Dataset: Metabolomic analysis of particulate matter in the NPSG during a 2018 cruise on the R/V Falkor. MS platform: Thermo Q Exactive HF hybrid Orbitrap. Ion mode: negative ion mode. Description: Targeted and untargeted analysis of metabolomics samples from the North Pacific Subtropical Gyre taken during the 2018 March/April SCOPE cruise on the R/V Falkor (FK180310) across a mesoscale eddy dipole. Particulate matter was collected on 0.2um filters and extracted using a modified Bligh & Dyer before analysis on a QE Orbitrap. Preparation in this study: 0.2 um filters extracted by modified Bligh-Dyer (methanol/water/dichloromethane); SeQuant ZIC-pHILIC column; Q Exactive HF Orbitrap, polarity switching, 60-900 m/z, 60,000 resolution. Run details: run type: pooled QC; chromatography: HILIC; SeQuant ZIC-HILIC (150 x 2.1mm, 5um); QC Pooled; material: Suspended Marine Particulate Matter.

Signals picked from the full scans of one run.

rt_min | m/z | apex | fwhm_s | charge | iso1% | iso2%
15.56 | 60.984 | 5.7e5 | 6 | - | - | -
15.56 | 121.051 | 4.8e5 | 15 | - | - | -
15.56 | 98.966 | 2.0e5 | 12 | - | - | -
15.56 | 101.023 | 1.3e5 | 19 | - | - | -
15.57 | 110.035 | 3.6e5 | 8 | - | - | -
15.57 | 124.051 | 3.2e5 | 20 | - | - | -
15.57 | 119.024 | 1.8e5 | 9 | - | - | -
15.57 | 146.035 | 1.7e5 | 16 | - | - | -
15.57 | 227.330 | 1.6e5 | 34 | - | - | -
15.57 | 67.029 | 1.5e5 | 14 | - | - | -
15.57 | 216.089 | 1.5e5 | 9 | - | - | -
15.57 | 152.046 | 1.4e5 | 32 | - | - | -
15.57 | 139.050 | 1.3e5 | 8 | - | - | -
15.57 | 94.004 | 1.3e5 | 13 | - | - | -
15.57 | 76.003 | 9.2e4 | 9 | - | - | -
15.59 | 157.015 | 1.1e5 | 37 | - | - | -
15.60 | 118.040 | 5.7e5 | 5 | - | - | -
15.60 | 131.035 | 5.3e5 | 16 | - | - | -
15.60 | 130.040 | 5.0e5 | 12 | - | - | -
15.60 | 105.045 | 4.6e5 | 10 | - | - | -
15.60 | 171.067 | 4.3e5 | 7 | - | - | -
15.60 | 157.051 | 4.3e5 | 7 | - | - | -
15.60 | 189.078 | 2.6e5 | 8 | - | - | -
15.60 | 202.073 | 2.2e5 | 10 | - | - | -
15.60 | 133.040 | 2.1e5 | 22 | - | - | -
15.60 | 161.046 | 2.0e5 | 8 | - | - | -
15.60 | 116.024 | 2.0e5 | 9 | - | - | -
15.60 | 203.092 | 1.2e5 | 16 | - | - | -
15.60 | 193.073 | 1.1e5 | 7 | - | - | -
15.62 | 92.024 | 6.7e5 | 14 | - | - | -
15.62 | 148.051 | 5.8e5 | 8 | - | - | -
15.62 | 122.035 | 5.4e5 | 12 | - | - | -
15.62 | 163.062 | 4.4e5 | 13 | - | - | -
15.62 | 150.066 | 4.2e5 | 8 | - | - | -
15.62 | 159.067 | 3.9e5 | 13 | - | - | -
15.62 | 66.009 | 3.9e5 | 14 | - | - | -
15.62 | 61.002 | 3.8e5 | 7 | - | - | -
15.62 | 123.055 | 3.3e5 | 16 | - | - | -
15.62 | 138.066 | 3.1e5 | 5 | - | - | -
15.62 | 111.055 | 3.0e5 | 16 | - | - | -
15.62 | 111.019 | 2.8e5 | 12 | - | - | -
15.62 | 147.067 | 2.4e5 | 13 | - | - | -
15.62 | 99.019 | 2.2e5 | 10 | - | - | -
15.62 | 177.077 | 2.1e5 | 14 | - | - | -
15.62 | 75.008 | 2.1e5 | 94 | - | - | -
15.62 | 93.008 | 1.9e5 | 10 | - | - | -
15.62 | 137.035 | 1.7e5 | 13 | - | - | -
15.62 | 69.008 | 1.7e5 | 13 | - | - | -
15.62 | 100.039 | 1.4e5 | 12 | - | - | -
15.62 | 134.071 | 1.4e5 | 10 | - | - | -
15.62 | 166.061 | 1.4e5 | 9 | - | - | -
15.62 | 150.030 | 1.3e5 | 7 | - | - | -
15.62 | 123.019 | 1.1e5 | 14 | - | - | -
15.62 | 164.082 | 9.5e4 | 7 | - | - | -
15.62 | 120.019 | 9.4e4 | 10 | - | - | -
15.63 | 87.019 | 7.8e4 | 4 | - | - | -
15.68 | 60.870 | 5.6e5 | 8 | - | - | -
15.68 | 162.067 | 2.6e5 | 12 | - | - | -
15.68 | 97.040 | 2.0e5 | 30 | - | - | -
15.68 | 173.082 | 1.5e5 | 32 | - | - | -
15.68 | 84.008 | 1.1e5 | 27 | - | - | -
15.69 | 65.013 | 5.0e5 | 5 | - | - | -
15.69 | 219.175 | 4.2e5 | 397 | - | - | -
15.69 | 82.040 | 4.1e5 | 9 | - | - | -
15.69 | 86.024 | 3.2e5 | 7 | - | - | -
15.69 | 114.935 | 2.7e5 | 8 | - | - | -
15.69 | 60.976 | 1.8e5 | 16 | - | - | -
15.69 | 94.913 | 1.5e5 | 17 | - | - | -
15.69 | 117.928 | 1.4e5 | 18 | - | - | -
15.71 | 135.055 | 1.2e5 | 16 | - | - | -
15.71 | 147.029 | 1.1e5 | 9 | - | - | -
15.71 | 97.958 | 9.7e4 | 6 | - | - | -
15.71 | 112.039 | 8.4e4 | 9 | - | - | -
15.73 | 60.979 | 1.6e5 | 20 | - | - | -
15.73 | 213.073 | 9.9e4 | 36 | - | - | -
15.74 | 213.149 | 1.1e5 | 15 | - | - | -
15.74 | 174.974 | 8.3e4 | 9 | - | - | -
15.76 | 89.023 | 1.3e5 | 35 | - | - | -
15.77 | 60.974 | 1.7e5 | 49 | - | - | -
15.79 | 98.966 | 1.8e5 | 7 | - | - | -
15.80 | 61.004 | 2.2e5 | 16 | - | - | -
15.82 | 209.009 | 1.7e5 | 12 | - | - | -
15.82 | 216.089 | 1.3e5 | 6 | - | - | -
15.82 | 96.008 | 1.3e5 | 16 | - | - | -
15.82 | 191.056 | 1.3e5 | 30 | - | - | -
15.82 | 138.030 | 1.2e5 | 7 | - | - | -
15.82 | 134.071 | 1.0e5 | 8 | - | - | -
15.83 | 90.009 | 2.8e5 | 10 | - | - | -
15.83 | 144.056 | 2.2e5 | 14 | - | - | -
15.83 | 172.062 | 1.9e5 | 12 | - | - | -
15.83 | 89.013 | 1.7e5 | 8 | - | - | -
15.83 | 160.051 | 1.7e5 | 20 | - | - | -
15.83 | 198.078 | 1.5e5 | 49 | - | - | -
15.83 | 149.994 | 1.0e5 | 9 | - | - | -
15.83 | 164.082 | 9.3e4 | 5 | - | - | -
15.85 | 146.071 | 1.5e5 | 64 | - | - | -
15.85 | 125.899 | 8.3e4 | 26 | - | - | -
15.86 | 114.935 | 2.6e5 | 11 | - | - | -
15.86 | 61.010 | 1.5e5 | 12 | - | - | -
15.89 | 165.019 | 1.4e5 | 14 | - | - | -
